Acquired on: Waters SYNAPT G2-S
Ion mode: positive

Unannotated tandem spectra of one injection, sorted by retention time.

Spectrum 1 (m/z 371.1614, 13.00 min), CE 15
105.1433 Th, 0.97
145.8332 Th, 1.00
230.1296 Th, 0.79
301.1631 Th, 0.76
329.1696 Th, 0.90
353.2266 Th, 0.52
360.6880 Th, 0.69

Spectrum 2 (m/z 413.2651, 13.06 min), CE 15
215.0957 Th, 0.62
216.0273 Th, 0.51
265.9438 Th, 0.89
282.7106 Th, 0.73
371.1608 Th, 1.00
371.1693 Th, 0.68
371.9380 Th, 0.70
374.1575 Th, 0.68
396.4754 Th, 0.41
413.2604 Th, 0.59

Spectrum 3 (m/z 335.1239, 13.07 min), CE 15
136.0753 Th, 0.91
158.0951 Th, 1.00
174.0988 Th, 0.68
196.0896 Th, 0.77
251.1566 Th, 0.68
292.0830 Th, 0.95
324.7358 Th, 1.00

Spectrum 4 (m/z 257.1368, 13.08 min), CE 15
107.0862 Th, 1.00
121.0929 Th, 0.93
157.1087 Th, 0.52
160.0373 Th, 0.63
181.0846 Th, 0.67
184.1142 Th, 1.00
190.0997 Th, 0.59
203.9594 Th, 0.52
211.8069 Th, 0.59
213.1171 Th, 0.59

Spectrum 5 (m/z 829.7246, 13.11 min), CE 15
134.1647 Th, 0.14
263.3143 Th, 0.11
302.2889 Th, 0.10
341.0154 Th, 0.16
349.1208 Th, 0.11
357.2570 Th, 0.10
459.1650 Th, 0.12
475.5537 Th, 0.10
523.4753 Th, 0.10
529.6051 Th, 0.11
531.2917 Th, 0.15
543.6345 Th, 0.10
551.4889 Th, 0.09
551.5098 Th, 0.09
565.2535 Th, 0.12
572.3906 Th, 0.11
647.1459 Th, 0.12
652.0444 Th, 0.11
713.6130 Th, 0.15
773.0253 Th, 0.12
813.7108 Th, 0.10
829.7204 Th, 1.00

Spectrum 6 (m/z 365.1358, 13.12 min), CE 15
167.1042 Th, 0.46
214.8411 Th, 0.39
229.0540 Th, 1.00
265.1256 Th, 0.66
279.7117 Th, 0.54
290.6962 Th, 0.46
292.9973 Th, 0.39
312.3259 Th, 0.37
315.7036 Th, 0.34
326.2941 Th, 0.49
328.7140 Th, 0.95

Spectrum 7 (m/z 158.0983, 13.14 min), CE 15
127.5130 Th, 0.47
158.0980 Th, 1.00

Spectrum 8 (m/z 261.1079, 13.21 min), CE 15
103.9544 Th, 0.60
111.0812 Th, 0.43
114.0582 Th, 0.89
136.1475 Th, 0.63
150.1257 Th, 1.00
163.1111 Th, 0.74
166.0650 Th, 0.69
167.0744 Th, 0.60
177.1551 Th, 0.51
202.0429 Th, 0.60
227.9253 Th, 0.74
232.0737 Th, 0.80

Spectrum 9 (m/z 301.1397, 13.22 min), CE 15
134.0720 Th, 0.74
165.0709 Th, 0.76
180.1356 Th, 0.56
198.0956 Th, 0.56
199.1086 Th, 0.76
202.1608 Th, 1.00
204.1313 Th, 0.41
214.1419 Th, 0.65
273.9213 Th, 0.85

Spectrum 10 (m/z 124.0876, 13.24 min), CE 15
106.9518 Th, 0.34
109.0779 Th, 0.39
111.8987 Th, 0.49
112.0113 Th, 0.59
114.0710 Th, 0.34
121.0126 Th, 0.63
124.0868 Th, 1.00

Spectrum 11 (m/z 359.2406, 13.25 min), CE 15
120.0045 Th, 0.02
158.0966 Th, 0.05
160.0741 Th, 0.03
172.8201 Th, 0.02
177.0867 Th, 0.03
187.0805 Th, 0.05
199.1861 Th, 0.03
228.1104 Th, 0.03
243.7605 Th, 0.02
256.8818 Th, 0.02
261.1070 Th, 0.03
265.8166 Th, 0.02
265.8809 Th, 0.02
302.8993 Th, 0.02
303.1351 Th, 0.03
313.3489 Th, 0.04
315.2788 Th, 0.02
325.9281 Th, 0.02
336.6925 Th, 0.02
351.2732 Th, 0.03
359.2385 Th, 1.00

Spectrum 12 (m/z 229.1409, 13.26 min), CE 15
106.0647 Th, 0.26
124.0875 Th, 0.68
143.0729 Th, 0.37
148.0883 Th, 0.87
152.0629 Th, 0.42
156.0540 Th, 0.32
156.0721 Th, 1.00
185.1038 Th, 0.47
186.1184 Th, 0.35
189.1148 Th, 0.48
201.0867 Th, 0.32
212.2425 Th, 0.44
223.2593 Th, 0.52

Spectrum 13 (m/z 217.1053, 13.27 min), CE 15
109.0777 Th, 0.68
128.0635 Th, 0.21
134.0977 Th, 0.22
145.0900 Th, 1.00
150.1018 Th, 0.21
162.1050 Th, 0.40
217.1087 Th, 0.66

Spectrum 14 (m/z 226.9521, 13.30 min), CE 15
102.0381 Th, 0.33
105.1410 Th, 0.39
106.9162 Th, 0.40
109.0208 Th, 0.37
124.0844 Th, 0.34
130.0909 Th, 0.51
141.8820 Th, 0.32
147.1324 Th, 0.61
148.0874 Th, 1.00
149.1006 Th, 0.35
160.1662 Th, 0.47
168.2036 Th, 0.37
169.1191 Th, 0.31
170.0859 Th, 0.42
172.8572 Th, 0.44
175.2124 Th, 0.32
177.9312 Th, 0.31
179.1665 Th, 0.31
184.0660 Th, 0.33
184.2247 Th, 0.36
185.0754 Th, 0.52
192.9794 Th, 0.35

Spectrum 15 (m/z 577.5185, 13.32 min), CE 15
139.1120 Th, 0.03
178.9568 Th, 0.05
184.9498 Th, 0.04
193.0902 Th, 0.04
195.2421 Th, 0.04
222.9090 Th, 0.05
225.8935 Th, 0.04
331.1121 Th, 0.04
373.1587 Th, 0.03
385.1774 Th, 0.03
389.2305 Th, 0.03
443.2010 Th, 0.05
443.2126 Th, 0.09
445.2006 Th, 0.03
451.7360 Th, 0.06
477.5305 Th, 0.03
527.9295 Th, 0.03
551.4564 Th, 0.05
557.0020 Th, 0.04
558.4529 Th, 0.04
571.1453 Th, 0.04
577.5205 Th, 1.00

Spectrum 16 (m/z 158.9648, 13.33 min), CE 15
114.9712 Th, 0.38
119.0614 Th, 0.36
128.0474 Th, 0.45
157.0879 Th, 1.00

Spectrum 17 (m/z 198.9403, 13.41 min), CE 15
100.1134 Th, 0.37
102.9408 Th, 0.36
112.9219 Th, 0.57
112.9788 Th, 1.00
116.9638 Th, 0.47
117.9582 Th, 0.88
118.0014 Th, 0.50
121.9709 Th, 0.90
123.8920 Th, 0.83
127.0354 Th, 0.40
132.9390 Th, 0.45
134.9032 Th, 0.48
142.8951 Th, 0.71
158.9282 Th, 0.52
177.1463 Th, 0.33
190.9430 Th, 0.57

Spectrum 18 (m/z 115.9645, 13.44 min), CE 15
104.8522 Th, 1.00
107.9435 Th, 0.76
110.0929 Th, 0.76
112.9399 Th, 0.76
113.0936 Th, 0.96

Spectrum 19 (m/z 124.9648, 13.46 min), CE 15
115.9324 Th, 1.00

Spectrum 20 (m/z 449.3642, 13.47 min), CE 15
116.9862 Th, 0.76
128.1086 Th, 0.72
156.8911 Th, 0.42
158.8683 Th, 0.56
188.8251 Th, 0.41
199.8509 Th, 1.00
204.8845 Th, 0.52
213.8485 Th, 0.56
258.8325 Th, 0.94
262.1118 Th, 0.44
289.8001 Th, 0.43
306.0414 Th, 0.44
317.7836 Th, 0.89
322.9944 Th, 0.54
323.2245 Th, 0.69
328.2758 Th, 0.83
330.9012 Th, 0.72
332.8295 Th, 0.41
332.8557 Th, 0.43
351.7923 Th, 0.57
366.1506 Th, 0.87
368.7102 Th, 0.43

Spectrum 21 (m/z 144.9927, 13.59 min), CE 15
103.9546 Th, 1.00

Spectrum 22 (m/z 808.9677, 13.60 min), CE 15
120.0790 Th, 0.41
120.0823 Th, 0.38
183.8806 Th, 0.43
198.8003 Th, 0.54
371.1920 Th, 0.49
473.3841 Th, 0.38
489.7382 Th, 0.78
520.6633 Th, 0.40
589.7611 Th, 0.34
596.5685 Th, 0.57
609.3246 Th, 0.93
646.9087 Th, 0.59
665.5599 Th, 0.35
696.0734 Th, 0.62
698.9840 Th, 0.41
700.5203 Th, 0.50
733.0316 Th, 0.49
746.3863 Th, 0.69
748.5812 Th, 0.46
767.6254 Th, 0.34
779.0635 Th, 1.00
782.7092 Th, 0.59

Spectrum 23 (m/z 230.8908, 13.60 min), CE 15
113.9629 Th, 0.17
118.9182 Th, 0.13
118.9243 Th, 0.07
128.9466 Th, 0.10
128.9641 Th, 0.09
131.9224 Th, 0.10
132.9050 Th, 1.00
133.9069 Th, 0.10
140.9500 Th, 0.18
142.9162 Th, 0.11
144.9039 Th, 0.10
148.0909 Th, 0.34
150.9171 Th, 0.32
151.9157 Th, 0.09
152.9062 Th, 0.10
155.8634 Th, 0.08
171.8585 Th, 0.11
173.9260 Th, 0.24
188.8554 Th, 0.08
189.1428 Th, 0.08
201.8845 Th, 0.15
202.9324 Th, 0.09

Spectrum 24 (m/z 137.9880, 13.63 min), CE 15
111.1364 Th, 0.39
116.1002 Th, 0.57
117.8423 Th, 1.00
122.8434 Th, 0.60
127.1017 Th, 0.68
135.0545 Th, 0.87

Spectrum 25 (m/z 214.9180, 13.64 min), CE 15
114.9258 Th, 0.36
116.9356 Th, 1.00
117.8468 Th, 0.32
118.9219 Th, 0.22
132.9572 Th, 0.17
133.9711 Th, 0.17
134.9438 Th, 0.20
134.9538 Th, 0.32
136.9302 Th, 0.93
171.8788 Th, 0.22
175.9295 Th, 0.26
194.9085 Th, 0.44
200.1152 Th, 0.70
209.8729 Th, 0.18

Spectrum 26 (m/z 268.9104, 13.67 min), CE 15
122.8454 Th, 0.66
128.8936 Th, 0.50
130.9099 Th, 0.49
140.9111 Th, 1.00
160.8827 Th, 0.34
163.9236 Th, 0.51
166.9359 Th, 0.75
167.9165 Th, 0.80
168.9317 Th, 0.51
174.9020 Th, 0.82
179.9089 Th, 0.36
185.1663 Th, 0.56
189.8799 Th, 0.36
194.9061 Th, 0.52
200.9045 Th, 0.54
227.9283 Th, 0.46
230.1398 Th, 0.34
231.8307 Th, 0.52
231.8473 Th, 0.41
232.9277 Th, 0.39
237.8633 Th, 0.44
237.8760 Th, 0.44

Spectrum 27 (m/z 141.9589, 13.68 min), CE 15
100.9566 Th, 1.00
102.0536 Th, 0.63

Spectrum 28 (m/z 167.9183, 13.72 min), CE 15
108.9609 Th, 0.94
112.9551 Th, 0.99
112.9586 Th, 0.85
126.0788 Th, 1.00
130.9548 Th, 0.44
164.0937 Th, 0.39

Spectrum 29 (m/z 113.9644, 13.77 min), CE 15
100.7566 Th, 0.52
103.8434 Th, 1.00
104.8970 Th, 0.35
105.3036 Th, 0.88
108.5847 Th, 0.50

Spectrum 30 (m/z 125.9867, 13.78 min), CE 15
106.8200 Th, 0.79
109.3165 Th, 1.00
